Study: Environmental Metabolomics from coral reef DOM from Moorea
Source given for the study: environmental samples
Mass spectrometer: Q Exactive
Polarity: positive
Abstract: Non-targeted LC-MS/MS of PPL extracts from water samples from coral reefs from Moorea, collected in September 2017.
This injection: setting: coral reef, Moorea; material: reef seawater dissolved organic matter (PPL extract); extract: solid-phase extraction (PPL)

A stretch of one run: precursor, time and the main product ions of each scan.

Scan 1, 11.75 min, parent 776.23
intense, above 40% of base peak at m/z 91.0574	285.0096	299.0614	355.0702	359.0295.
moderate, 10-40% at m/z 149.0452	167.0558	223.0637	225.0426	281.0512	297.0831	371.1009	373.0817	429.0881.
faint, below 10% at m/z 227.0236	239.0960	268.9765	303.0191.

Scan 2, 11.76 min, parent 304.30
intense, above 40% of base peak at m/z 304.2997.
moderate, 10-40% at m/z 80.0498.
faint, below 10% at m/z 91.0543	212.2377.

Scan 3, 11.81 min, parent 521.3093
intense, above 40% of base peak at m/z 521.3055.
moderate, 10-40% at m/z 385.1788.
faint, below 10% at m/z 158.9647	283.1328.

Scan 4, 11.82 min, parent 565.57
intense, above 40% of base peak at m/z 282.2792	310.3104.
moderate, 10-40% at m/z 281.2951	299.3056	309.3264	327.3372	565.5666.

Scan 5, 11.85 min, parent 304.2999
intense, above 40% of base peak at m/z 304.2997.
moderate, 10-40% at m/z 80.0497.
faint, below 10% at m/z 91.0541	113.0599.

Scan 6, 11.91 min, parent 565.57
intense, above 40% of base peak at m/z 282.2791	310.3103.
moderate, 10-40% at m/z 281.2952	299.3056	309.3261	327.3371	565.5680.

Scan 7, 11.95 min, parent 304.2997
intense, above 40% of base peak at m/z 304.2997.
moderate, 10-40% at m/z 80.0498.
faint, below 10% at m/z 91.0542.

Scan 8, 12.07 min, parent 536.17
intense, above 40% of base peak at m/z 299.0616.
moderate, 10-40% at m/z 149.0450	167.0556	281.0509	344.9769	415.0370.
faint, below 10% at m/z 91.0574	221.0846	223.0639	225.0432	239.0952	283.0304	359.0290	503.1080.

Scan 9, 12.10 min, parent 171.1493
intense, above 40% of base peak at m/z 89.0711	171.1493.
moderate, 10-40% at m/z 83.0857.
faint, below 10% at m/z 100.1121.

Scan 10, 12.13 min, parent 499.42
intense, above 40% of base peak at m/z 90.9768	158.9643	226.9519	320.2306.
moderate, 10-40% at m/z 87.0441	135.0799	207.1018	208.1053	319.2274.
faint, below 10% at m/z 88.0476	119.0494	121.0653	136.0839	147.0812	161.0958	247.2065	248.2096	337.2568.

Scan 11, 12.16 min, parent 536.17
intense, above 40% of base peak at m/z 299.0616.
moderate, 10-40% at m/z 149.0451	167.0557	281.0509	344.9767	359.0291	415.0376.
faint, below 10% at m/z 91.0574	221.0844	223.0641	225.0424	239.0964	283.0309	503.1056.

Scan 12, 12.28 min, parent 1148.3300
intense, above 40% of base peak at m/z 91.0574	285.0095	299.0613	355.0705	359.0294.
moderate, 10-40% at m/z 149.0451	167.0557	225.0436	281.0505	286.0092	287.0081	300.0617	301.0592	356.0712	357.0686	360.0309	361.0265	429.0882.

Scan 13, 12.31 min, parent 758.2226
intense, above 40% of base peak at m/z 299.0616.
moderate, 10-40% at m/z 91.0575	149.0448	167.0556	225.0433	239.0955	281.0506	344.9768	359.0286	415.0384	429.0894.
faint, below 10% at m/z 156.1752	221.0846	283.0322	285.0105	341.0190	355.0688	503.1080.

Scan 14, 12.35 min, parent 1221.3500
intense, above 40% of base peak at m/z 91.0575	285.0099	299.0613	355.0706	356.0703	359.0293.
moderate, 10-40% at m/z 149.0460	167.0555	223.0648	225.0432	239.0963	281.0523	286.0115	300.0617	360.0285	371.1020	429.0897	430.0911.

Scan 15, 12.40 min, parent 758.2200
intense, above 40% of base peak at m/z 299.0617.
moderate, 10-40% at m/z 91.0575	149.0452	167.0556	225.0433	239.0953	281.0508	285.0093	344.9767	355.0708	359.0292	415.0372	429.0893.
faint, below 10% at m/z 221.0848	283.0310	341.0182	342.9998	503.1061.

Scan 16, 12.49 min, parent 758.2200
intense, above 40% of base peak at m/z 299.0615.
moderate, 10-40% at m/z 91.0574	149.0451	167.0556	225.0432	239.0951	281.0509	344.9768	355.0704	359.0289	415.0367	429.0892.
faint, below 10% at m/z 221.0844	283.0305	285.0095	341.0178	342.9976	503.1082.

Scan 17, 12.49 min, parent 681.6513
intense, above 40% of base peak at m/z 100.1121	381.3845	645.6299.
moderate, 10-40% at m/z 117.1386	364.3577.
faint, below 10% at m/z 83.0856	663.6381.

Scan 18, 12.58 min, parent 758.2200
intense, above 40% of base peak at m/z 299.0615	359.0290.
moderate, 10-40% at m/z 91.0574	149.0450	167.0556	225.0431	239.0952	281.0507	285.0096	344.9769	355.0702	415.0370	429.0893.
faint, below 10% at m/z 221.0845	283.0305	341.0181	342.9980	503.1083.

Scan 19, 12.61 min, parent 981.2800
intense, above 40% of base peak at m/z 91.0574	167.0555	225.0439	239.0958	299.0620	300.0627	355.0697	359.0283.
moderate, 10-40% at m/z 149.0451	221.0847	281.0497	285.0092	344.9762	356.0705	360.0279	416.0364	429.0886	430.0894.

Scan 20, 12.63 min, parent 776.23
intense, above 40% of base peak at m/z 91.0575	285.0097	299.0616	355.0704	359.0290.
moderate, 10-40% at m/z 149.0450	167.0556	223.0640	225.0432	281.0508	371.1017	429.0891.
faint, below 10% at m/z 239.0952	268.9785	283.0305	297.0824	341.0179	373.0811.

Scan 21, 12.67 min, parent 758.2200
intense, above 40% of base peak at m/z 299.0616.
moderate, 10-40% at m/z 91.0575	149.0453	167.0557	225.0433	239.0954	281.0512	285.0087	344.9769	355.0705	359.0292	415.0370	429.0896.
faint, below 10% at m/z 221.0846	227.0229	283.0306	342.9988	503.1064.

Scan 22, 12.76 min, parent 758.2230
intense, above 40% of base peak at m/z 299.0618.
moderate, 10-40% at m/z 91.0576	149.0448	167.0558	225.0429	239.0955	281.0514	344.9782	355.0707	359.0289	415.0374	429.0882.
faint, below 10% at m/z 221.0853	283.0323	285.0099	341.0176	447.3460	503.1069.

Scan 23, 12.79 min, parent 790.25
intense, above 40% of base peak at m/z 91.0575	237.0796	285.0098	299.0617	355.0706	359.0293.
moderate, 10-40% at m/z 149.0453	167.0556	223.0641	225.0434	239.0947	281.0515	344.9767	371.1020	429.0889.
faint, below 10% at m/z 268.9785	283.0309	415.0367.

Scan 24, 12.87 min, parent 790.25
intense, above 40% of base peak at m/z 91.0575	167.0559	237.0795	285.0108	299.0617	355.0712	359.0294.
moderate, 10-40% at m/z 149.0456	225.0440	281.0531	283.0295	371.1029	429.0918.
faint, below 10% at m/z 223.0644	268.9797	303.0200	373.0833	415.0375.

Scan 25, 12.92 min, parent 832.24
intense, above 40% of base peak at m/z 91.0575	239.0952	285.0097	299.0615	355.0704.
moderate, 10-40% at m/z 149.0450	167.0556	221.0845	225.0433	281.0511	344.9771	359.0287	415.0385.
faint, below 10% at m/z 268.9779	283.0300	373.0814	418.9959	429.0894.

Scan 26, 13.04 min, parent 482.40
intense, above 40% of base peak at m/z 81.0702	482.4004.
moderate, 10-40% at m/z 93.0703	95.0857	107.0856	109.1015	121.1013	138.0919	149.1326	227.2006.
faint, below 10% at m/z 79.0546	108.0807	123.1167	135.1175	137.1325	147.1180	148.1125	414.3379.

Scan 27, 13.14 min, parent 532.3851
intense, above 40% of base peak at m/z 89.0599	121.0649	133.0862	232.9292	277.2160	403.2338	515.3580.
moderate, 10-40% at m/z 87.0441	147.0810	165.0912	177.1130	209.1179	214.9183	233.1897	250.9385	321.2430.
faint, below 10% at m/z 362.8853	532.3859.

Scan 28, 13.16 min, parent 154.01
intense, above 40% of base peak at m/z 84.9599	90.0009	101.0112	112.9668.
moderate, 10-40% at m/z 89.0022	99.0064	99.9870	102.9704	112.9785	113.0167	113.9641	130.9777	130.9892.
faint, below 10% at m/z 89.9510	92.0062	117.9977	119.9573	141.9590.

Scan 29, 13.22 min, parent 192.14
intense, above 40% of base peak at m/z 119.0493	192.1384.
moderate, 10-40% at m/z 128.0195.
faint, below 10% at m/z 91.0543	100.0758	110.0086	123.9643.

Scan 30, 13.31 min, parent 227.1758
intense, above 40% of base peak at m/z 100.1121	227.1757.
moderate, 10-40% at m/z 209.1652.
faint, below 10% at m/z 83.0858	84.9598	90.9768	162.0076.

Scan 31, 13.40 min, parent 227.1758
intense, above 40% of base peak at m/z 100.1122	227.1759.
moderate, 10-40% at m/z 209.1653.
faint, below 10% at m/z 83.0858	84.9599	90.9769	107.0858	121.1014	167.0711.

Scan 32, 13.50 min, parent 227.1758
intense, above 40% of base peak at m/z 100.1122	227.1759.
moderate, 10-40% at m/z 209.1654.
faint, below 10% at m/z 83.0858	84.9600	90.9769	149.0965	167.0706	203.9389	208.9441.

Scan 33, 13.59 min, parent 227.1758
intense, above 40% of base peak at m/z 100.1122	227.1758.
moderate, 10-40% at m/z 209.1654.
faint, below 10% at m/z 83.0858	90.9768	93.0699	121.1016	185.9280	203.9389	208.9431.

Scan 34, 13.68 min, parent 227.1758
intense, above 40% of base peak at m/z 100.1121	227.1758.
moderate, 10-40% at m/z 209.1653.
faint, below 10% at m/z 83.0858	90.9767	93.0699	107.0854	139.0869	149.0598	149.0963	167.0702	185.9283	203.9390	208.9442.

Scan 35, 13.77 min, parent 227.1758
intense, above 40% of base peak at m/z 100.1122	227.1759.
moderate, 10-40% at m/z 209.1653.
faint, below 10% at m/z 83.0858	90.9769	203.9386	208.9439.

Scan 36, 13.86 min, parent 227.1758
intense, above 40% of base peak at m/z 100.1122	227.1758.
moderate, 10-40% at m/z 209.1652.
faint, below 10% at m/z 83.0857	90.9767	203.9390	208.9422.

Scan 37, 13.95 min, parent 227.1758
intense, above 40% of base peak at m/z 100.1122	227.1758.
moderate, 10-40% at m/z 209.1652.
faint, below 10% at m/z 83.0857	90.9768	107.0856	167.0704	185.9280	203.9378	208.9431.

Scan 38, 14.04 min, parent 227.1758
intense, above 40% of base peak at m/z 100.1122	227.1758.
moderate, 10-40% at m/z 209.1652.
faint, below 10% at m/z 83.0857	90.9769.

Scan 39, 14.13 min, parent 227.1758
intense, above 40% of base peak at m/z 100.1122	227.1757.
moderate, 10-40% at m/z 209.1652.
faint, below 10% at m/z 83.0856	90.9768	203.9383.

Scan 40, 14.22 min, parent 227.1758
intense, above 40% of base peak at m/z 100.1122	227.1758.
moderate, 10-40% at m/z 209.1653.
faint, below 10% at m/z 83.0858	90.9767	117.1389	203.9386.

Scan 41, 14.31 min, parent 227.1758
intense, above 40% of base peak at m/z 100.1122	227.1758.
moderate, 10-40% at m/z 209.1652.
faint, below 10% at m/z 83.0857	90.9768	203.9386.

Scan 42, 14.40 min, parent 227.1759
intense, above 40% of base peak at m/z 100.1122.
moderate, 10-40% at m/z 209.1652	227.1758.
faint, below 10% at m/z 83.0856	90.9768	139.0869.

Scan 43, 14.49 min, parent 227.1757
intense, above 40% of base peak at m/z 100.1122	227.1759.
moderate, 10-40% at m/z 209.1652.
faint, below 10% at m/z 83.0857	90.9768	107.0855	121.1013	167.0704	203.9387.

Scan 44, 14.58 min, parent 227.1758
intense, above 40% of base peak at m/z 100.1122.
moderate, 10-40% at m/z 209.1652	227.1759.
faint, below 10% at m/z 83.0858	90.9768.

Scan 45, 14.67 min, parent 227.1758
intense, above 40% of base peak at m/z 100.1122	227.1758.
moderate, 10-40% at m/z 209.1653.
faint, below 10% at m/z 83.0857	90.9768.

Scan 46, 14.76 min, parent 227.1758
intense, above 40% of base peak at m/z 100.1122	227.1758.
moderate, 10-40% at m/z 209.1653.
faint, below 10% at m/z 83.0856	90.9769	107.0859	121.1013	135.0808	167.0704.

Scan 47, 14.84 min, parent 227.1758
intense, above 40% of base peak at m/z 100.1122	227.1758.
moderate, 10-40% at m/z 209.1653.
faint, below 10% at m/z 83.0856	90.9767	93.0699	123.0803	139.0863	167.0705	181.0863	203.9387.

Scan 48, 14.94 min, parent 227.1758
intense, above 40% of base peak at m/z 100.1122	227.1758.
moderate, 10-40% at m/z 209.1652.
faint, below 10% at m/z 83.0859	90.9768	139.0867	203.9386.
